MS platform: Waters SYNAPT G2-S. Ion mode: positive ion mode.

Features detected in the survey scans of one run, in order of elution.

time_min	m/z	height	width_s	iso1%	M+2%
2.85	841.662	4.4e3	4	-	-
2.85	843.676	4.3e3	4	-	-
2.85	164.128	3.8e3	7	-	-
2.85	668.615	3.2e3	7	57	-
2.85	827.645	3.2e3	4	-	-
2.85	815.646	3.1e3	5	-	-
2.85	640.584	3.0e3	6	36	-
2.85	801.631	3.0e3	4	-	-
2.85	453.208	2.9e3	5	-	-
2.85	787.613	2.8e3	4	80	-
2.85	191.023	2.7e3	8	-	-
2.85	497.234	2.6e3	7	-	-
2.85	831.674	2.5e3	5	-	-
2.85	855.677	2.5e3	5	71	-
2.85	803.641	2.3e3	5	-	-
2.85	541.259	2.1e3	6	-	-
2.85	980.271	2.0e3	6	97	77
2.85	701.405	1.9e3	7	-	-
2.85	358.366	1.8e3	6	-	-
2.85	283.263	1.8e3	7	-	-
2.85	793.542	1.7e3	8	-	-
2.85	696.645	1.7e3	7	-	-
2.85	485.299	1.5e3	4	-	-
2.85	461.149	1.5e3	6	-	-
2.85	677.463	1.4e3	5	-	-
2.85	869.440	1.4e3	6	-	-
2.85	585.285	1.3e3	10	-	-
2.85	585.354	1.3e3	4	-	-
2.85	929.717	1.3e3	6	-	-
2.85	760.574	1.3e3	7	-	-
2.85	331.209	1.1e3	4	-	-
2.85	327.379	1.0e3	7	-	-
2.85	638.594	9.1e2	6	-	-
2.85	320.293	9.1e2	8	-	-
2.85	488.507	8.5e2	6	-	-
2.85	958.495	7.5e2	6	-	-
2.85	1017.534	7.4e2	7	-	-
2.87	402.356	6.7e3	8	27	-
2.87	182.191	5.7e3	6	-	-
2.87	428.372	5.5e3	8	29	-
